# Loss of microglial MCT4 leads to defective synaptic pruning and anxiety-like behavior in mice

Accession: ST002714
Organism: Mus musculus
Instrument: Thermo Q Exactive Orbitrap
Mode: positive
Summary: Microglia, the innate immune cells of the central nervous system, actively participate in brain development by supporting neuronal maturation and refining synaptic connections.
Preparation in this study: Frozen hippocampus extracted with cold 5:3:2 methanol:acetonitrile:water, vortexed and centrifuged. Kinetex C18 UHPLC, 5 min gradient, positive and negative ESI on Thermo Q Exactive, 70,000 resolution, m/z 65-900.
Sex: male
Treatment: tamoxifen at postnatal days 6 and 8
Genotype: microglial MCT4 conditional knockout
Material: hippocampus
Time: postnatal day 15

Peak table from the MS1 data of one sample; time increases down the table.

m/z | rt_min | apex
168.013 | 0.89 | 9.8e4
170.982 | 0.89 | 7.0e4
223.523 | 0.89 | 6.7e4
100.014 | 0.89 | 4.6e4
342.904 | 0.89 | 3.8e4
70.065 | 0.90 | 4.4e4
332.934 | 0.90 | 3.3e4
196.009 | 0.90 | 4.8e4
165.055 | 0.91 | 2.1e5
99.011 | 0.91 | 1.7e5
123.044 | 0.91 | 1.6e5
90.009 | 0.91 | 1.5e5
126.987 | 0.91 | 1.4e5
154.984 | 0.91 | 8.8e4
119.049 | 0.91 | 7.3e4
242.983 | 0.91 | 6.4e4
147.044 | 0.91 | 6.1e4
212.053 | 0.91 | 5.6e4
70.514 | 0.91 | 4.0e4
101.984 | 0.91 | 3.5e4
351.060 | 0.91 | 2.9e4
136.076 | 0.92 | 2.8e5
154.942 | 0.92 | 4.2e4
172.953 | 0.93 | 5.5e4
83.536 | 0.93 | 4.2e4
222.012 | 0.93 | 3.9e4
85.029 | 0.94 | 3.9e4
192.540 | 0.95 | 2.4e5
110.016 | 0.95 | 1.3e5
154.985 | 0.95 | 1.2e5
235.960 | 0.95 | 6.9e4
252.944 | 0.95 | 5.8e4
210.061 | 0.95 | 5.5e4
140.002 | 0.95 | 4.7e4
172.153 | 0.95 | 4.3e4
384.071 | 0.95 | 4.0e4
199.133 | 0.95 | 3.7e4
264.990 | 0.95 | 3.6e4
183.138 | 0.95 | 3.6e4
189.980 | 0.95 | 3.4e4
